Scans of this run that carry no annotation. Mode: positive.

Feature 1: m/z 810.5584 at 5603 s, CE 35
above 25% of base peak	793.2979
5-25%	792.3790	335.0775	291.1551	265.0576
below 5%	749.1851	343.2062	573.3485	522.5818

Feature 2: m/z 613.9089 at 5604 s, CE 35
above 25% of base peak	596.4214	595.2127	553.5052	555.6378	482.7465	337.1966	295.1539	483.4144	578.1963
5-25%	423.3010	554.4681	359.3337	353.2020	311.0903	465.3625	500.3312	469.4248	325.2938	499.3378	365.4062	498.4184	473.5056	509.4614	369.3360	335.2646	237.2875	309.0768	409.4248	597.6553	567.4096	536.3723	487.4863	577.2577	320.9989	441.1379	175.8131

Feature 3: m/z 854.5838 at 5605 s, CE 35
above 25% of base peak	837.3361
5-25%	291.2820	793.4175	836.5007
below 5%	353.1465	711.0798	705.2259	547.4805	456.3829	264.9722	820.5941	317.1473	554.9378	335.0192	791.0170

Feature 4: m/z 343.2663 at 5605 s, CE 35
above 25% of base peak	325.2077
5-25%	301.1602
below 5%	307.2727	108.9386	255.1036	326.1788	297.3494	249.0674	175.0764	122.9620	136.9395	301.9672	247.2727

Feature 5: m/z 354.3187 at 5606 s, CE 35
above 25% of base peak	313.2293	336.2932	330.9677
5-25%	295.2714
below 5%	337.3429	266.9468	240.1599

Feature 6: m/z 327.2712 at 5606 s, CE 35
above 25% of base peak	310.1728
5-25%	250.2452
below 5%	310.9744	214.1305	228.1354	297.2353	309.0792	292.1715	153.1357	282.3436	124.0565	143.0454	111.0805	155.0119	249.2867

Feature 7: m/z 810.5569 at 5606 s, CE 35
above 25% of base peak	794.4053
5-25%	793.7737	335.9447	668.2490	363.2843	339.1209	641.4352	442.3154	360.9495	530.4317	409.4792	649.5580	750.4091	292.2379	334.9197	781.2431	618.2528	565.5541	653.4860	503.0742	419.4308	394.0314	273.2184
below 5%	466.8755	625.1832	753.7095	455.1653	279.1475	493.4594	549.6732	229.1064	355.1193	537.2967	308.9938	310.9944	498.0551

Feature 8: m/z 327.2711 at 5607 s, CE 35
above 25% of base peak	311.1519	254.9764
5-25%	252.9190	251.0460	297.2210	196.9288	283.2344	131.0597	214.9059	136.9597
below 5%	288.1615	181.1732	213.2361	293.2423	183.0169	123.0127	175.0449	129.0179	139.1848	145.0724	237.0952	199.1555	312.1828	227.2691	223.1850	271.2773

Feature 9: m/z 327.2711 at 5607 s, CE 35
above 25% of base peak	310.2230
5-25%	250.2126	214.1493	292.2292	297.1094
below 5%	282.3153	110.9983	228.0528	213.0948	249.1436	143.0368	300.3289	155.1055	129.9783	130.8935

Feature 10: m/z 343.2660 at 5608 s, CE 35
above 25% of base peak	325.2298
5-25%	301.2815	255.1882	307.2749
below 5%	108.9913	249.2724	122.9715	137.0115	175.1041	151.0353

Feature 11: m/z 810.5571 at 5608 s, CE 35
above 25% of base peak	794.3752	793.7226
5-25%	335.3917	336.2564	333.2808	751.8045	321.2698	366.9097	707.4705	292.3339	366.0384	758.1299	347.3292	723.4277	750.2371	573.3318	482.4503
below 5%	422.1686	753.1535	699.2578	505.3741	468.2650	427.4714	351.0262	419.1077	646.5071	398.0941	678.0580	775.2227	680.9310	464.2583	483.2383	696.5453	297.1371	309.3803	349.8878

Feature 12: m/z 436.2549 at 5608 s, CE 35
above 25% of base peak	418.2631	417.4665	395.1017
5-25%	419.1997	377.9841	414.1124	335.3476	349.3916	405.1815	169.0995	369.0774	375.0876	135.0994	153.0799	401.1059	348.4135	376.2972	380.2329	308.2383	373.9891	229.2584	291.8052	238.0608	235.0220	284.1486	268.1040	368.0591	361.3928	336.0414	237.0029	318.2545
below 5%	124.8673	167.2111	352.6573	391.3658	362.0269

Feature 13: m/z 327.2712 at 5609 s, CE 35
above 25% of base peak	311.1560
5-25%	252.9709	255.1066	297.1813	197.0100	251.0854
below 5%	137.0030	156.9967	283.1471	214.0379	215.0944	181.0871	249.1644	293.2460	183.1133	269.1401	156.0044	309.2782	174.9248	123.0589	312.2112	217.0312	125.0298	201.1619

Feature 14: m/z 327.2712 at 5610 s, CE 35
above 25% of base peak	310.2126
below 5%	292.2820	228.2395	214.1836	143.0147	311.1858	282.2199	297.1196	183.1048

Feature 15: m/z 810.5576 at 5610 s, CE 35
above 25% of base peak	794.2606
5-25%	793.3409	291.0441	292.2574	775.3843	751.7936
below 5%	681.4282	419.3114	605.4894	625.3219	406.2151	398.2614	639.4286	679.5923	723.6300	558.4589	602.1008	415.4060	297.1299	354.3744	397.1871	709.3002	435.4736	477.4153	379.0466	502.3066	739.3300	721.5281	553.2110	309.3364	562.5140

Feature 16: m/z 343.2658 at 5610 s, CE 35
above 25% of base peak	325.2693
5-25%	123.0154
below 5%	255.0292	175.0892	109.0293	307.2909	269.1525	301.1182	249.1952	273.1508	136.9314	151.0882

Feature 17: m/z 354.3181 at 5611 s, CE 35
above 25% of base peak	313.2377	336.2399	331.1383
5-25%	337.2968
below 5%	295.2670	318.1068	265.9540

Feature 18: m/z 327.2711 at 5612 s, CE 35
above 25% of base peak	311.3302	255.1427
5-25%	253.0353	251.1917	297.2947	293.3275	215.1973	196.9655	298.1950	283.0392	229.1622	213.1893
below 5%	145.0513	314.1811	109.0825	94.9979	269.2948	175.0751	249.2646	125.0977	165.0942	195.1060	98.8867	97.0249	312.2395	181.1403	301.1505	176.9269	183.1101	242.2755	225.2575	309.1943	144.0260	154.9977

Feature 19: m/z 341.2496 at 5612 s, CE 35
above 25% of base peak	323.2050
5-25%	305.2473	143.0805	247.2682	209.1302	173.1281	183.0665
below 5%	253.1862	120.9870	135.1640	168.9663	159.0657	325.1348	197.0880	313.2417	331.6777	181.1954	295.2976	211.2065	186.9747	283.3102	242.9600	300.0406	279.2902	151.0154	155.1134	255.1138	193.0815	156.9806

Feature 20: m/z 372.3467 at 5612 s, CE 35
above 25% of base peak	354.3178
5-25%	355.2921	356.1978	336.3564
below 5%	337.2360

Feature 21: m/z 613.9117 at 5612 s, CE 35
above 25% of base peak	595.5636	596.3380	553.5605	567.3041	578.1116	483.2896	597.0294	393.2034	307.1533	427.7519	545.9168	542.4672	211.1550	455.1636	347.2191	419.0826	227.1476
5-25%	371.3071	577.1739	465.2100	459.3427	365.2738	297.3465	223.9708	298.9233	425.3348	514.5421	516.7809	594.8817	267.0488	355.0703	352.8845	383.0739	569.4548	536.2569	469.2440

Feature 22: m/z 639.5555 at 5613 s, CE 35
above 25% of base peak	621.3099	389.1977	579.5222
5-25%	387.2051	371.4470	509.2587	501.3455	565.2265	523.3150	551.5366	586.8454	406.6552	507.3448	363.2805	381.3871	525.2888	277.1929	594.0030	553.2977	451.2891	322.8425	595.8597	223.1306	369.1824	391.0655	291.7294	593.2212	476.9744	351.4031	485.1720	297.1204	293.0589	324.9996	434.9431	328.3707	221.2131

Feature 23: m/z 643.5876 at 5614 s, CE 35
above 25% of base peak	625.6121	583.4167	365.2678	371.9724	267.1382	612.4439	615.4392	352.2144	626.4288	479.6746	355.2042	295.1153	252.9948	439.3791	498.5080	624.9649	551.9026	469.2584	413.3921	360.7529	513.2800	563.0312	457.3557	555.3218	525.4119	531.6819
5-25%	569.1710	597.3574	395.0714	399.2458	635.5697	293.3026	369.1474	471.5298	323.0419	371.2226

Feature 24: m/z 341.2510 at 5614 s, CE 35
above 25% of base peak	323.3394
5-25%	305.2079	173.0928	209.0081	247.2034	143.0775
below 5%	169.0491	253.1581	180.9683	159.0175	325.2118	182.9586	157.0802	121.0678	213.1187	223.0548	313.1741	187.0374

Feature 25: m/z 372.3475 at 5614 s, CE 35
above 25% of base peak	354.2409
5-25%	336.3131	355.2338
below 5%	337.1950	341.1002

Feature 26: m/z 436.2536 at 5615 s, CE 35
above 25% of base peak	418.3055	417.6524
5-25%	400.2124	348.3239	401.0964	269.2244	333.2739	330.2271	320.2551	376.2888	390.2307	328.8321	277.0624	280.1242	372.9171	203.1076	380.2863	419.3307	265.1423	155.9839	369.1195	393.1714	285.1691	177.0372	404.4091	318.2077
below 5%	405.7056	398.1642	392.3459	124.8745	238.0869	289.7319	402.2144	305.3482	255.1005	313.2996

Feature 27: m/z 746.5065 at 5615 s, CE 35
above 25% of base peak	728.8474	727.9274	518.5493	545.4387	487.3775	699.1951
5-25%	703.4579	283.8778	509.1233	465.3654	693.1539	686.8720	717.5280	661.6229	586.5717	366.3508	688.0871	432.8054	551.8204	634.5760	449.3624	397.2144	461.5459	628.7236	429.1080	520.7122	296.2974	537.2022	601.8104	683.8646	674.3389	344.2055	677.1487	339.2060	688.7845	519.7305

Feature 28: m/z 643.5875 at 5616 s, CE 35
above 25% of base peak	625.3471	607.6663	527.3646	568.7155	367.1782	437.2703	555.0724	583.1665	485.4555	425.4539
5-25%	545.1005	626.4506	337.2787	291.2673	513.2996	493.1801	328.9340	325.1532	364.4196	253.1551	397.3942	265.2933	594.2827	443.0535	585.0734	599.0246	509.5663	307.3666	430.8855	608.4879	197.0526	569.4215	438.7048	313.1741	263.2324	350.2227

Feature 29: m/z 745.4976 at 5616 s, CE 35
above 25% of base peak	727.9079	687.6727	573.8618	727.2333	709.8031	657.3706	425.1789	685.3686	419.3195	397.2359	615.2374	438.3553	535.7903	301.1558	623.8574	669.6186	431.3231	252.8785	287.2781	391.3831	337.2643
5-25%	599.2656	613.6425	531.4871	332.7424	441.1113	285.3068	368.9417	361.2551	269.2750	325.2860	728.6497	348.9781	617.9534	683.4051	671.5959

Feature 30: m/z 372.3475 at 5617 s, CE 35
above 25% of base peak	354.2856
5-25%	355.1371	336.2749
below 5%	356.1623	283.3424	337.3182	363.3227

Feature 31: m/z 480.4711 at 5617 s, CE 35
above 25% of base peak	462.3632	463.1883	422.3311	420.3222	423.3620	408.7275	434.0164
5-25%	392.3651	360.3450	335.3279	395.4063	166.1242	404.4206	278.2513	369.3096	293.0526	418.7616	237.2353	402.2896	424.4882	393.0670	436.3603	375.4462	339.0563	434.6624	417.1438	332.3584	405.2289	267.2020	316.6674	374.7487	449.1510	297.2156	276.3480	380.8082	367.2072

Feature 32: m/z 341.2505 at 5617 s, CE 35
above 25% of base peak	323.2632
5-25%	305.2420	172.9662	247.2554	209.0690	142.9968	295.1628	211.0097	158.9515
below 5%	135.1214	183.0552	168.9895	299.3087	121.0417	257.2999	228.9897	187.1357	283.2825	313.2179	287.2805	223.2165	245.2435	235.2220	107.1004	122.9970	298.6756	181.1308	253.1400	265.1035

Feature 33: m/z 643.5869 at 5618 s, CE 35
above 25% of base peak	625.5356	437.3104	511.3885	513.0984	626.3699	565.2042	529.4441
5-25%	410.6913	585.5363	400.4487	608.1992	328.9423	401.4464	323.3039	580.4650	517.4120	396.4260	441.2473	527.2747	541.4371	281.2029	285.1351	595.1249	393.1743	352.3392	543.6004	309.3539	557.0773	592.3197	562.0643	328.1268	474.9575	291.1440	305.7981	471.2327	603.2227

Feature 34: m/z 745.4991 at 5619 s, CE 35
above 25% of base peak	727.4688	687.5107	439.0855	685.2385
5-25%	709.5017	539.1874	643.4819	455.3235	367.2203	641.4832	597.3593	446.5481	573.3388	660.4797	671.1865	599.2427	499.2368	686.5015	657.2857	601.3238	311.1671	682.6650	333.2184	625.3802	501.1477	377.7323	541.2927	493.3525	429.3041	559.4216	500.1617	335.0773	635.1521	706.6674	414.9785	222.8589

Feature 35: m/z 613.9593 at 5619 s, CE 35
above 25% of base peak	595.3640	596.7834	553.4146	367.3124	481.3296	539.5005	441.2001	491.1727
5-25%	582.2455	525.2723	415.3108	554.5494	512.3845	425.4070	321.3332	237.0529	296.8864	453.4695	411.2789	391.9550	423.2369	365.3506	308.9755	280.2144	503.6732	483.2356	439.1577	572.5150	293.1440	323.0443	311.3140	313.1886	227.1622	271.3066	492.4109	355.3156

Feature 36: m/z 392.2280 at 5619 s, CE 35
above 25% of base peak	374.3266	149.0880	375.1924	167.0435	330.0053	346.2888	261.1706	149.9880	123.1136	162.9223
5-25%	334.0683	169.1661	257.1872	121.0283	280.1630	356.7763	114.9091	360.7877	376.8081	351.2224	141.0821	154.9695	278.1393	193.0237	239.2806	334.8433	385.0500	272.1959	279.0184	164.1416	320.0786	283.2105	333.0476	165.0208	371.1892	341.2610

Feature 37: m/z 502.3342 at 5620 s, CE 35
above 25% of base peak	484.4473	485.2498	452.9333
5-25%	435.3360	459.1368	394.9227	466.9932	470.3839	220.1062	414.3700	307.2648	295.3207	486.3534	471.2953	428.3098	147.1123	493.7480	256.0057	402.2686	394.1306	411.3510	429.1167	427.2018	442.3209	248.0855	309.2618	323.0396	458.5002	193.9595	353.9885	355.2472	340.2274	401.2984	281.2295	410.0921	312.1631

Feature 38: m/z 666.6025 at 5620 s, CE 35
above 25% of base peak	649.4186	599.5110	635.5295	606.6140	630.9532
5-25%	648.2862	521.4278	494.4058	439.3360	610.4777	257.0581	609.5572	566.7746	528.8484	650.1128	394.3582	293.2138	592.5423	381.0679	454.1287	613.3775	548.3952	643.0449	578.3755	535.3112	338.6932	473.9155	634.3122	462.5035	488.3679	552.7672	522.5899	474.7120	387.9182	589.7360	465.2377

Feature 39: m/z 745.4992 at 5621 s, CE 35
above 25% of base peak	727.4651	685.4394	627.4611	709.8393	413.3727	503.2338	423.1248
5-25%	623.5850	635.3906	391.2272	713.6827	297.2158	687.5198	728.4071	441.6724	463.0967	629.2253	573.3705	597.6605	517.2418	716.7222	322.9314	557.3493	643.2699	501.5620	293.0818	285.2579	546.9836	640.1650	617.2955	563.4230	657.3882	658.4191	523.3101	283.0229	545.4476

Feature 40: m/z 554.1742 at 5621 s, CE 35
above 25% of base peak	535.4637	493.3665	479.2190
5-25%	518.6202	536.7076	465.1718	365.2106	521.6519	423.2698	537.3809	237.1844	367.1193	445.5071	451.3288	394.3770	371.2654	381.3499	419.4488	295.2287	379.3957	482.1998	505.0992	321.1321	491.2535	351.2049	494.3168	523.0411	462.8920	309.1843	293.0049	472.7328	363.3024	311.3875	453.0808	372.9840	436.6927

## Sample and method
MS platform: LTQ-FT (Thermo Fisher Scientific)
Sample: a blank or control run
Study: LC-MS analysis of parsley
